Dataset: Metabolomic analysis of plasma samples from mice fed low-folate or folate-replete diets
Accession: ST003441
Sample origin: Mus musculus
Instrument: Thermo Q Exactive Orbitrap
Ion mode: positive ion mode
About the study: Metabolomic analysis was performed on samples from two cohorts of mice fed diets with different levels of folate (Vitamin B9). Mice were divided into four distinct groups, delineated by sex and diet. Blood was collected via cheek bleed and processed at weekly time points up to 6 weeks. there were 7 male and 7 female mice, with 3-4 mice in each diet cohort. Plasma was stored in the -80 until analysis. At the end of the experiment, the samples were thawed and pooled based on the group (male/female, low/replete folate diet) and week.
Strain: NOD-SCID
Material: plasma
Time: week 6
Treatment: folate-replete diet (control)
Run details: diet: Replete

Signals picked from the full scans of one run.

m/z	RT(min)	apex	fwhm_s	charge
252.109	6.69	1.1e5	11	-
90.066	6.69	8.9e4	6	-
212.033	6.69	8.6e4	8	-
266.075	6.71	5.5e5	13	-
487.178	6.71	5.3e5	11	1
204.087	6.71	4.7e5	18	-
144.066	6.71	3.7e5	17	-
222.097	6.71	2.1e5	18	-
168.066	6.71	1.4e5	45	-
627.534	6.71	1.1e5	11	-
98.071	6.71	9.7e4	24	-
131.053	6.71	9.0e4	9	-
138.055	6.73	1.0e6	15	-
90.091	6.73	8.4e5	12	-
455.180	6.73	5.3e5	13	-
172.060	6.73	4.4e5	17	-
196.072	6.73	4.1e5	15	-
318.191	6.73	2.4e5	20	-
176.114	6.73	1.1e5	15	-
239.139	6.75	7.6e5	101	-
211.069	6.75	6.9e5	14	1
168.069	6.75	4.9e5	54	-
186.076	6.75	3.8e5	15	-
213.123	6.75	3.6e5	123	-
229.155	6.75	3.3e5	28	-
129.066	6.75	2.1e5	32	-
835.743	6.75	2.1e5	19	-
303.155	6.75	1.4e5	17	-
658.206	6.75	1.0e5	12	-
245.161	6.75	9.6e4	12	-
161.096	6.75	9.1e4	8	-
172.133	6.77	8.1e5	106	-
194.085	6.77	7.6e5	92	-
194.118	6.77	4.1e5	106	-
324.845	6.77	4.1e5	40	-
400.244	6.77	3.0e5	85	-
113.107	6.77	2.2e5	16	-
136.043	6.77	2.1e5	11	-
143.082	6.77	2.0e5	21	-
182.067	6.77	1.9e5	12	-
87.510	6.77	1.2e5	11	-
732.554	6.77	1.1e5	6	-
520.340	6.77	1.0e5	19	-
827.263	6.77	1.0e5	7	-
136.062	6.77	9.3e4	12	-
290.160	6.77	8.3e4	15	-
244.079	6.79	4.7e5	20	-
150.113	6.79	3.9e5	9	-
228.134	6.79	3.1e5	15	-
161.092	6.79	2.0e5	15	-
212.897	6.79	1.6e5	22	-
154.086	6.79	1.3e5	27	-
261.121	6.79	1.3e5	21	-
331.002	6.79	1.0e5	7	-
277.199	6.79	8.5e4	25	-
204.134	6.81	7.4e5	16	-
729.368	6.81	4.1e5	35	-
326.844	6.81	2.1e5	37	-
327.116	6.81	1.7e5	18	-
290.035	6.81	1.5e5	12	-
134.060	6.81	1.3e5	13	-
215.103	6.81	1.1e5	9	-
353.207	6.81	1.1e5	27	-
90.065	6.81	9.5e4	6	-
904.590	6.81	9.4e4	8	-
226.107	6.81	8.2e4	20	-
286.076	6.83	7.4e5	13	-
354.156	6.83	4.9e5	9	-
877.936	6.83	4.9e5	39	3
813.618	6.83	4.1e5	58	-
237.911	6.83	3.9e5	38	-
878.438	6.83	3.7e5	34	-
134.081	6.83	3.0e5	16	-
212.016	6.83	3.0e5	20	-
359.112	6.83	2.7e5	9	-
227.064	6.83	2.7e5	13	-
212.112	6.83	2.4e5	57	-
217.107	6.83	1.5e5	25	-
243.997	6.83	1.4e5	14	-
322.187	6.83	1.3e5	17	-
158.081	6.83	1.3e5	38	-
84.508	6.83	1.2e5	12	-
106.050	6.83	9.9e4	7	-
228.123	6.83	9.6e4	14	-
112.087	6.85	8.9e5	119	-
291.031	6.85	7.0e5	12	-
139.046	6.85	5.5e5	14	-
139.007	6.85	3.3e5	13	-
241.999	6.85	2.8e5	14	-
754.218	6.85	2.4e5	14	-
405.199	6.85	2.2e5	27	-
315.166	6.85	2.2e5	15	-
804.550	6.85	1.5e5	50	-
188.092	6.85	1.5e5	31	-
172.153	6.85	1.3e5	70	-
148.061	6.85	1.2e5	18	-
139.041	6.85	1.2e5	9	-
126.091	6.85	1.1e5	9	-
656.169	6.85	1.1e5	8	-
137.096	6.85	1.0e5	26	-
391.960	6.85	9.4e4	28	-
140.048	6.87	6.4e5	13	-
103.955	6.87	5.2e5	162	-
877.769	6.87	3.8e5	15	-
114.055	6.87	3.3e5	16	-
217.068	6.87	2.0e5	14	-
256.129	6.87	2.0e5	21	-
730.370	6.87	1.7e5	39	-
367.150	6.87	1.7e5	13	-
768.657	6.87	1.5e5	16	-
224.113	6.87	1.4e5	22	-
615.184	6.87	1.4e5	41	-
384.149	6.87	1.3e5	8	-
439.211	6.87	7.0e4	9	-
369.008	6.88	1.9e5	15	-
285.080	6.88	1.7e5	12	-
180.077	6.88	1.6e5	14	-
192.888	6.88	1.3e5	30	-
364.053	6.88	1.3e5	9	-
316.175	6.88	1.1e5	29	-
280.139	6.90	8.2e5	16	-
752.804	6.90	2.7e5	16	-
302.121	6.90	2.5e5	16	-
961.841	6.90	1.9e5	20	-
330.931	6.90	1.5e5	11	-
194.886	6.90	1.3e5	32	-
755.220	6.90	1.1e5	9	-
190.050	6.90	1.1e5	48	-
266.102	6.90	1.0e5	18	-
231.134	6.90	7.5e4	5	-
122.071	6.90	7.2e4	11	-
172.116	6.92	4.3e5	55	-
86.060	6.92	3.0e5	37	-
193.095	6.92	1.8e5	38	-
332.929	6.92	1.6e5	13	-
100.112	6.92	9.3e4	18	-
240.096	6.94	4.3e5	13	-
218.114	6.94	3.8e5	15	-
188.128	6.94	3.5e5	15	-
871.275	6.94	3.1e5	8	-
139.043	6.94	2.7e5	11	-
769.408	6.94	2.2e5	37	-
93.045	6.94	1.9e5	12	-
168.077	6.94	1.8e5	26	-
236.916	6.94	1.3e5	18	-
180.102	6.94	1.2e5	30	-
240.142	6.94	1.2e5	39	-
157.097	6.94	1.1e5	26	-
140.082	6.94	1.1e5	37	-
176.114	6.94	1.0e5	14	-
286.153	6.94	9.7e4	8	-
201.087	6.96	6.4e5	15	-
159.077	6.96	4.5e5	17	-
139.057	6.96	3.5e5	13	-
245.077	6.96	3.1e5	13	-
209.056	6.96	2.0e5	14	-
281.142	6.96	1.4e5	9	-
283.032	6.96	1.2e5	11	-
396.916	6.96	1.2e5	13	-
182.102	6.96	1.1e5	8	-
275.104	6.96	8.6e4	9	-
627.534	6.96	8.0e4	9	-
366.210	6.96	7.4e4	8	-
187.058	6.98	6.9e5	12	-
74.024	6.98	4.2e5	13	-
322.847	6.98	2.6e5	41	-
188.103	6.98	2.0e5	14	-
981.482	6.98	1.8e5	7	-
252.049	6.98	1.6e5	63	-
981.336	6.98	1.3e5	8	-
904.589	6.98	1.0e5	8	-
203.053	6.98	7.9e4	6	-
153.091	6.98	7.3e4	11	-
72.081	7.00	8.1e5	4	-
121.966	7.00	4.8e5	163	-
289.041	7.00	1.2e5	9	-
157.061	7.02	1.1e6	12	-
870.274	7.02	2.2e5	8	-
186.160	7.02	2.1e5	66	-
763.994	7.02	1.8e5	11	-
128.954	7.02	1.7e5	32	-
434.334	7.02	9.5e4	19	-
120.066	7.02	8.8e4	37	-
217.155	7.04	7.1e5	13	1
870.847	7.04	6.5e5	21	-
729.870	7.04	3.3e5	34	-
147.984	7.04	1.9e5	80	-
232.118	7.04	1.6e5	26	-
192.123	7.04	1.4e5	12	-
234.918	7.04	1.4e5	34	-
828.550	7.04	1.1e5	22	-
175.090	7.04	1.0e5	13	-
195.088	7.04	7.7e4	8	-
166.072	7.06	9.4e5	13	1
870.704	7.06	6.0e5	33	-
276.196	7.06	4.7e5	104	-
870.417	7.06	3.6e5	24	-
834.316	7.06	2.6e5	12	-
745.254	7.08	1.2e5	12	-
87.510	7.08	9.5e4	9	-
